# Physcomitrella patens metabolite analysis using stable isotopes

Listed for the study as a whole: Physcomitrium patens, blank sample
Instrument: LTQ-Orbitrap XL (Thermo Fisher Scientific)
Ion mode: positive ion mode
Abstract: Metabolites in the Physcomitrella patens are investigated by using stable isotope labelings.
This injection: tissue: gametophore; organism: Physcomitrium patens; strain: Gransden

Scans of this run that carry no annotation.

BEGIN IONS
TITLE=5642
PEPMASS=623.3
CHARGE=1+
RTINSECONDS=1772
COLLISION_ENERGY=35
401.2 4
431.3 4
441.3 6
457.3 4
458.5 7
459.2 18
460.3 4
467.2 4
471.1 5
473.2 4
483.1 27
484.2 9
485.2 6
577.3 9
593.2 6
594.4 9
595.2 34
596.2 12
603.2 19
604.3 28
605.2 100
606.2 23
END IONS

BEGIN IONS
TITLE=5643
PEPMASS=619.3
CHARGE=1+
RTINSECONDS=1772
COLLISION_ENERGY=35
398.2 3
428.2 5
438.3 6
456.1 20
464.3 4
470.3 5
480.4 3
481.2 10
482.2 10
573.2 10
583.3 3
591.2 38
601.2 100
END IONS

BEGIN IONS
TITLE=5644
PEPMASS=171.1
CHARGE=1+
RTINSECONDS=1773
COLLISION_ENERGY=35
60.0 3
72.1 13
73.2 8
89.0 100
90.0 59
126.1 2
144.1 2
154.1 4
155.1 9
END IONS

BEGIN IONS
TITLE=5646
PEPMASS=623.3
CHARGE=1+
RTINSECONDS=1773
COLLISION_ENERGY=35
402.2 2
432.1 3
442.2 4
458.2 3
459.2 7
460.2 17
468.2 3
474.2 4
485.1 3
486.2 6
578.1 11
596.1 46
606.2 100
END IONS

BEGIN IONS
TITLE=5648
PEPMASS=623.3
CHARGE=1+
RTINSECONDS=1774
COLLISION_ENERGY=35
431.2 5
441.3 8
457.3 6
458.4 6
459.2 20
460.3 5
467.3 4
471.2 4
473.1 5
475.3 5
483.2 27
484.2 8
485.1 9
577.3 9
593.3 7
594.4 12
595.2 35
596.3 12
603.3 19
604.4 32
605.2 100
606.2 25
END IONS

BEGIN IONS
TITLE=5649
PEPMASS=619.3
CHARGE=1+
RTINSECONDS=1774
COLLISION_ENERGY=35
398.3 3
428.2 3
438.2 4
454.2 2
456.3 13
464.3 4
470.2 4
481.3 7
482.2 6
573.2 7
583.2 3
591.2 35
601.2 100
END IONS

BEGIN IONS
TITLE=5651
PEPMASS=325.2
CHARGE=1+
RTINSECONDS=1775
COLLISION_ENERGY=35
114.1 2
237.4 4
255.3 13
262.2 5
272.2 31
273.3 24
290.3 100
291.2 10
307.2 20
308.2 35
END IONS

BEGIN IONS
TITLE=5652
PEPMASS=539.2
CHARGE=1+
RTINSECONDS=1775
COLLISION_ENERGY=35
161.2 4
179.2 13
189.1 41
197.1 73
207.2 100
213.3 3
215.2 4
217.2 3
231.2 5
255.2 7
273.1 60
291.2 53
314.3 4
315.3 8
437.1 4
445.2 6
455.2 58
481.2 6
495.2 8
503.3 6
520.6 6
521.2 21
END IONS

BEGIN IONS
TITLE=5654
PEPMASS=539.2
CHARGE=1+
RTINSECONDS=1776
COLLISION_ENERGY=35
179.2 12
189.2 38
197.1 91
198.2 6
207.1 100
208.2 9
231.2 6
255.1 9
273.2 55
274.2 8
291.1 60
292.2 5
314.4 5
445.1 5
455.2 52
456.3 9
481.3 5
495.3 6
503.3 6
520.6 12
521.3 16
522.3 6
END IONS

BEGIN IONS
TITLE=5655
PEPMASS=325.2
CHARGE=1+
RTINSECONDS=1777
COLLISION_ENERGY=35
178.0 2
237.2 4
255.1 14
262.2 4
272.2 30
273.2 25
290.2 100
291.1 9
307.3 22
308.2 35
END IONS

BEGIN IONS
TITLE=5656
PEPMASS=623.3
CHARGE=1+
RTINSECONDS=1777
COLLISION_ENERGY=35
401.2 4
431.3 4
441.3 6
457.3 2
458.5 3
459.2 17
467.2 4
473.2 4
475.1 4
484.2 3
485.2 6
577.2 9
594.4 6
595.2 35
605.1 100
END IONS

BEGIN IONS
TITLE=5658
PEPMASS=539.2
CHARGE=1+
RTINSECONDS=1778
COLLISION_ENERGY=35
189.2 9
191.2 8
197.1 13
198.1 9
199.3 7
207.2 13
208.2 12
215.3 6
219.2 6
257.3 8
273.2 6
274.4 16
275.2 100
291.2 6
292.3 12
293.3 25
317.3 6
456.2 9
457.3 19
497.4 35
522.6 7
523.3 27
END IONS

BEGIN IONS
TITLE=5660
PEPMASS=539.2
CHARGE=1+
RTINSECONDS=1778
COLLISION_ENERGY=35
179.2 13
189.2 36
190.2 5
197.1 100
198.2 9
207.1 90
208.2 8
231.1 8
235.0 5
255.2 9
273.2 59
274.3 8
291.2 63
292.2 5
315.4 5
445.0 8
455.2 53
456.3 11
495.1 6
503.2 5
520.5 6
521.3 15
END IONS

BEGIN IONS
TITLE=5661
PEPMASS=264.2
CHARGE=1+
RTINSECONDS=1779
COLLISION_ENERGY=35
219.2 100
END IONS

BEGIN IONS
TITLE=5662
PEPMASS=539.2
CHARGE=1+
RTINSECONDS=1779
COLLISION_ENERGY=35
189.2 5
191.2 7
197.1 14
198.2 10
199.2 7
207.1 13
208.2 10
215.3 5
219.2 6
237.2 7
257.3 6
273.3 8
274.4 14
275.2 100
292.4 8
293.2 24
455.2 5
456.3 9
457.3 18
497.3 35
505.3 5
523.1 27
END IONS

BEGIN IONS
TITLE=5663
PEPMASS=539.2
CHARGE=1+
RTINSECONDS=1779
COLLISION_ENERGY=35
179.2 15
180.1 11
189.1 37
190.2 31
197.1 100
198.2 61
207.2 85
208.2 77
231.0 11
256.1 9
273.1 39
274.2 66
291.2 32
292.2 60
420.3 7
445.1 7
446.1 10
455.5 30
456.3 85
482.2 7
496.2 13
522.2 31
END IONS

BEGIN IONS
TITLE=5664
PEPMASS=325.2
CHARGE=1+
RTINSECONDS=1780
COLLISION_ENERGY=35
237.2 4
255.2 12
262.3 4
272.2 30
273.2 24
290.2 100
291.2 11
307.2 24
308.2 34
END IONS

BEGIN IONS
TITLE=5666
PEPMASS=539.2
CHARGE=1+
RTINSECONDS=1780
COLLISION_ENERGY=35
173.2 5
179.1 13
189.2 34
190.2 5
197.1 100
198.2 8
207.1 83
208.2 9
215.2 5
231.1 6
255.1 5
273.2 65
274.3 10
291.1 53
292.2 6
445.0 7
455.2 62
456.3 14
481.4 5
495.1 5
503.3 5
521.2 15
END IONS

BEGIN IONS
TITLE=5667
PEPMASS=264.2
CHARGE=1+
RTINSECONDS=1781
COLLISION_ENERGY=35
219.2 100
END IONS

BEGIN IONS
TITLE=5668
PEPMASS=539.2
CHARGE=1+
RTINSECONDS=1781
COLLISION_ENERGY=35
179.1 16
180.2 11
189.2 36
190.2 32
197.1 98
198.2 63
207.2 96
208.2 80
232.1 7
256.3 7
273.2 34
274.3 77
291.2 33
292.2 53
445.3 7
446.3 10
455.2 19
456.3 100
482.4 13
496.3 15
521.7 7
522.3 24
END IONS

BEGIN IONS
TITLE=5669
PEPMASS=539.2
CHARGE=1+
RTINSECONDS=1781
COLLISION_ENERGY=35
175.2 5
189.1 7
191.2 7
197.1 19
198.1 10
199.2 7
207.1 19
208.2 11
215.2 6
219.3 10
257.3 6
273.2 8
274.4 14
275.2 100
291.2 6
292.2 7
293.3 26
455.1 5
456.4 15
457.2 19
497.3 31
523.3 24
END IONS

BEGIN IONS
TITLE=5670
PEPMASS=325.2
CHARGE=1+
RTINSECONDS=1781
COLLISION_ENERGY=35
114.2 3
237.3 4
255.3 13
262.2 4
272.2 28
273.2 23
290.3 100
291.3 7
307.2 23
308.2 37
END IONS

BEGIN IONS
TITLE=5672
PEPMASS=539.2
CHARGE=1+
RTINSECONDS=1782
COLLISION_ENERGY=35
179.1 13
189.1 31
190.2 6
197.1 100
198.2 7
207.2 95
208.3 9
213.1 4
231.0 7
255.2 8
273.2 61
274.3 8
291.1 57
292.2 6
437.2 4
445.0 8
455.3 57
456.2 13
481.2 6
495.3 7
503.1 7
521.1 19
END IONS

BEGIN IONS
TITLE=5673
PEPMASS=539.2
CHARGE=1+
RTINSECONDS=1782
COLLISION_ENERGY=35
179.2 17
180.2 8
189.2 36
190.1 29
197.1 100
198.1 78
207.1 96
208.2 85
256.3 8
273.3 47
274.3 77
291.0 31
292.1 53
316.2 11
445.2 8
446.1 16
455.3 28
456.4 98
482.3 12
496.3 16
521.7 11
522.4 28
END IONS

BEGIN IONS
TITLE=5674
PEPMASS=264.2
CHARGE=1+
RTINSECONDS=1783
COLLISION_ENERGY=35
219.2 100
END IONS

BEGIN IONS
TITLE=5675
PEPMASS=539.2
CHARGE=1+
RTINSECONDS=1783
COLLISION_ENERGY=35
189.1 10
191.2 9
197.1 20
198.2 14
199.3 10
207.2 19
208.2 13
209.2 7
215.2 7
219.1 7
257.3 7
273.2 9
274.4 12
275.2 100
292.4 10
293.2 28
455.3 8
456.3 11
457.2 25
496.7 9
497.4 32
523.2 31
END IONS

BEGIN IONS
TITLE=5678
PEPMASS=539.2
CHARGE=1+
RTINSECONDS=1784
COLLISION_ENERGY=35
179.2 12
189.2 32
197.1 100
198.2 6
207.2 92
208.2 9
215.1 4
231.0 8
235.1 4
255.1 8
273.2 58
274.2 9
291.2 63
292.3 5
315.1 4
445.0 7
455.2 54
456.2 9
481.3 7
495.2 8
503.2 5
521.3 15
END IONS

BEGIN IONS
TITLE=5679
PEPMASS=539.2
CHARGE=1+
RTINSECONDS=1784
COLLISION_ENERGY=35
179.1 12
180.2 13
189.1 35
190.1 28
197.1 100
198.2 70
207.2 85
208.3 71
230.9 8
255.3 10
256.3 7
273.2 39
274.1 79
291.2 28
292.2 45
446.2 11
455.3 31
456.4 93
482.3 7
496.2 19
504.3 12
522.1 30
END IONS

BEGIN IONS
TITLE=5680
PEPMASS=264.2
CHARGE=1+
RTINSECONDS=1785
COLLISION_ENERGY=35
219.1 100
END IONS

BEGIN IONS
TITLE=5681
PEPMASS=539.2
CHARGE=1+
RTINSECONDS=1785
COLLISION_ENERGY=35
189.2 9
191.3 9
197.1 19
198.1 16
199.2 9
207.2 21
208.2 16
209.2 9
219.2 6
237.2 7
261.1 6
273.2 10
274.4 17
275.3 100
291.2 8
292.3 8
293.2 27
456.2 11
457.2 28
497.3 37
522.4 7
523.2 30
END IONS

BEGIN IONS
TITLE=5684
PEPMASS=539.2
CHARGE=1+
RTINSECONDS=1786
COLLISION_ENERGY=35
161.1 6
179.2 12
189.2 33
197.1 100
198.2 8
207.2 88
208.2 9
213.2 5
215.3 5
231.1 8
255.1 6
273.2 64
274.1 9
291.1 64
292.3 6
444.9 6
455.2 52
456.3 11
481.2 4
495.2 8
503.0 5
521.1 24
END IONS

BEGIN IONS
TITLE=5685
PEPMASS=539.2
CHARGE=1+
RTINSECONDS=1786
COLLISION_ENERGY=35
179.1 14
180.2 9
189.1 45
190.2 31
197.1 100
198.2 55
207.2 83
208.2 73
256.2 7
273.2 49
274.2 78
291.2 27
292.3 49
316.3 10
446.1 10
455.3 26
456.2 88
482.3 9
496.3 16
504.4 7
521.7 12
522.4 30
END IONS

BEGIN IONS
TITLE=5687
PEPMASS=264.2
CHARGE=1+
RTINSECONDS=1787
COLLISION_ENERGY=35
219.2 100
234.2 3
246.2 2
END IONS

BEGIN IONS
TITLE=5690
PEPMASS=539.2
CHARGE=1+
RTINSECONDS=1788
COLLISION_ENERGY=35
179.1 14
189.2 32
197.1 100
198.2 7
207.2 91
208.2 10
215.3 5
231.1 8
255.3 6
273.2 64
274.2 6
291.1 59
292.2 8
315.3 6
445.0 9
455.2 52
456.3 9
481.4 5
495.2 8
503.1 7
520.5 5
521.2 24
END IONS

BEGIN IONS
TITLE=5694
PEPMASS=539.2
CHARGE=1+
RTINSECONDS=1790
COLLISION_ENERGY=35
179.2 13
180.2 8
189.2 26
190.1 22
197.1 75
198.2 58
207.2 74
208.3 57
273.2 40
274.3 56
291.1 24
292.2 41
316.4 24
455.3 12
456.4 100
458.8 9
478.2 7
496.3 18
504.3 13
521.6 16
522.3 34
530.9 9
END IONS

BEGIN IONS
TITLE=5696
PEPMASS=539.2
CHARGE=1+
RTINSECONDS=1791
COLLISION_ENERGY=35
179.2 17
189.1 33
197.1 100
198.3 8
207.1 81
208.2 10
231.1 9
255.2 10
273.2 62
274.2 8
291.1 63
292.1 7
313.2 6
314.3 9
315.3 8
445.1 8
455.2 61
456.2 12
495.1 8
519.3 6
520.6 15
521.3 24
END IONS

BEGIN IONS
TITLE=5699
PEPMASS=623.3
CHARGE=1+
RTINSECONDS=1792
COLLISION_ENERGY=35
401.2 3
431.3 3
441.2 6
457.2 2
458.5 3
459.2 19
467.2 5
473.2 3
485.2 5
577.3 10
594.5 7
595.2 31
605.1 100
END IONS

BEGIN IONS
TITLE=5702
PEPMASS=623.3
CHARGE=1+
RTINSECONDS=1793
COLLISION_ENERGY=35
401.3 5
431.4 4
441.2 8
457.3 4
458.4 8
459.2 20
460.2 4
467.2 5
473.2 3
485.1 4
576.2 2
577.2 8
578.3 4
593.2 7
594.3 8
595.2 40
596.2 10
603.2 16
604.3 30
605.3 100
606.2 32
END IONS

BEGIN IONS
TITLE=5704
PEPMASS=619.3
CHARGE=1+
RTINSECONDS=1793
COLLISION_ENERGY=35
398.2 4
428.2 3
438.2 6
456.2 22
464.2 6
470.1 4
482.1 4
573.3 8
591.2 40
601.2 100
END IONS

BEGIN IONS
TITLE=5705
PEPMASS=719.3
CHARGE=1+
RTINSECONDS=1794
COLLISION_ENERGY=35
690.7 29
691.3 100
END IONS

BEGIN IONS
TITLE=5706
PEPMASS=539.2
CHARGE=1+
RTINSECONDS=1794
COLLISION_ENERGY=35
159.2 4
179.2 15
189.2 34
197.1 100
207.2 99
215.2 5
231.1 8
233.2 4
235.0 5
255.3 8
273.3 64
291.2 56
315.3 16
419.2 4
437.2 4
445.2 8
455.2 74
481.2 5
495.3 10
503.1 7
520.6 8
521.4 34
END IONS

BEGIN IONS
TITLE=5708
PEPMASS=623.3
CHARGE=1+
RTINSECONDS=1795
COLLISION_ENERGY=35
401.2 5
431.3 4
441.2 7
456.4 3
457.3 4
458.4 8
459.2 24
460.3 7
467.2 7
473.1 4
485.2 7
576.6 3
577.4 9
578.3 3
593.3 8
594.4 14
595.2 38
596.3 13
603.3 23
604.3 36
605.2 100
606.2 37
END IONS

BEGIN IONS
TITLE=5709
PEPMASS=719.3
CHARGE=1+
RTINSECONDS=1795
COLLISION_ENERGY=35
690.5 16
691.4 100
END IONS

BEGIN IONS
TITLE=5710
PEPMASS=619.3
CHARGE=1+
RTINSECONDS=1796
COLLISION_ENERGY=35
398.3 4
428.3 4
438.2 7
456.3 23
464.1 6
470.3 2
482.2 5
573.3 10
591.2 42
601.2 100
END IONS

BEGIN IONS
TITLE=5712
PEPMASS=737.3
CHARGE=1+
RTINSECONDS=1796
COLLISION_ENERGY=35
431.0 5
432.2 6
447.3 7
448.4 5
449.1 59
471.3 5
474.4 7
489.2 17
493.5 5
555.1 6
571.2 6
575.2 6
599.5 6
613.3 12
681.1 9
691.3 16
701.3 26
705.1 15
706.1 8
709.4 15
718.5 46
719.4 100
END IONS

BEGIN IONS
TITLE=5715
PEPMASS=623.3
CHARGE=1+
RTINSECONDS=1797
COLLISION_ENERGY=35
401.3 5
431.3 4
440.8 2
441.4 6
457.1 2
458.3 3
459.2 24
467.3 6
473.0 3
485.2 4
576.5 2
577.2 11
594.5 9
595.2 38
604.4 23
605.2 100
END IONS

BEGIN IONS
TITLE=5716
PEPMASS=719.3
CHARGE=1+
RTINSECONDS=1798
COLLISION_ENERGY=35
690.5 15
691.3 100
END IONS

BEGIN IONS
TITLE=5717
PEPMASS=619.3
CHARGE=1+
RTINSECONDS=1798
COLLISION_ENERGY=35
398.2 4
428.3 3
438.2 6
456.1 22
464.2 5
470.2 3
482.0 6
573.2 9
591.3 37
601.2 100
END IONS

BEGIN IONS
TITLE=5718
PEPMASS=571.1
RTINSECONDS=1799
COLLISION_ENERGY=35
287.1 3
393.1 25
394.2 5
419.1 100
420.1 23
435.1 7
445.2 3
529.2 5
543.1 3
553.2 2
571.1 9
END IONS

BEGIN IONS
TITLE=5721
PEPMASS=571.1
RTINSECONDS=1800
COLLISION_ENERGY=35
287.1 3
393.1 24
394.1 5
419.1 100
420.1 18
435.2 5
529.0 4
543.1 3
571.1 8
END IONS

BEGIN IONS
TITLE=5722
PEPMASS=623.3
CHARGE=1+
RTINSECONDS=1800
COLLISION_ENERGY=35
401.4 3
431.3 5
441.3 8
457.3 2
459.1 28
467.1 6
473.1 3
485.3 5
577.2 12
594.5 11
595.3 34
604.4 20
605.2 100
END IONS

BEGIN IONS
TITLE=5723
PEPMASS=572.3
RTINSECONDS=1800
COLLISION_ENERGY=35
271.3 7
287.2 2
393.2 11
394.2 25
395.1 5
419.1 39
420.1 100
421.1 20
436.1 7
437.1 11
446.2 2
530.2 4
544.1 4
554.1 16
572.2 22
END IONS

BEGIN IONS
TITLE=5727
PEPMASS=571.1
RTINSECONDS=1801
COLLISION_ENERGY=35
287.1 2
393.1 27
394.2 5
419.1 100
420.1 22
435.1 6
529.0 4
543.1 3
571.2 8
END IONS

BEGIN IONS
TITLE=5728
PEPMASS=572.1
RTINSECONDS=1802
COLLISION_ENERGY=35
287.1 3
393.2 29
394.2 25
395.2 4
419.1 100
420.1 99
421.1 17
435.1 6
436.1 5
437.1 3
529.2 3
530.1 5
544.2 3
572.2 11
END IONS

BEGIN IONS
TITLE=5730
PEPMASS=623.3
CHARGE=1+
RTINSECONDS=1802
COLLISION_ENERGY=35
401.3 4
431.2 5
441.2 8
457.3 3
458.3 4
459.2 26
467.1 7
473.0 4
485.1 7
576.4 2
577.3 10
594.3 7
595.2 42
604.4 28
605.2 100
END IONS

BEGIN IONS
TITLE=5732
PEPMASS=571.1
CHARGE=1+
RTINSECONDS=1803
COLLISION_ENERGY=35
287.2 3
393.1 27
394.1 6
419.1 100
420.1 25
421.2 4
435.1 5
437.1 3
529.2 4
END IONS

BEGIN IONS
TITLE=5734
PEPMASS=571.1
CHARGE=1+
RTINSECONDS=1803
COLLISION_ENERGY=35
287.1 4
393.1 24
394.2 23
395.1 5
419.1 80
420.1 100
421.1 16
435.1 5
436.2 6
437.1 4
529.2 2
530.2 4
544.1 3
554.2 2
571.1 31
END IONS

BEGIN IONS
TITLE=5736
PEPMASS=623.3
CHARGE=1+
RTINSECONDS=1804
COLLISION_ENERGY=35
401.3 4
431.3 3
441.4 8
457.3 3
458.4 4
459.2 26
467.2 7
473.1 4
485.2 5
577.3 11
594.3 9
595.2 39
604.4 24
605.3 100
END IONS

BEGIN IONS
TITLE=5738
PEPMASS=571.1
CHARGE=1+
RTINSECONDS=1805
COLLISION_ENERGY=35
287.2 3
393.1 25
394.1 6
419.1 100
420.1 24
421.2 4
435.1 6
437.2 2
529.1 3
543.2 3
END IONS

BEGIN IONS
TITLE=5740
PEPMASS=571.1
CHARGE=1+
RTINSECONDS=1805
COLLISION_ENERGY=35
287.2 3
393.1 14
394.2 24
395.2 4
419.1 56
420.1 100
421.2 19
435.1 3
436.1 5
437.2 4
530.2 5
544.2 3
571.1 15
END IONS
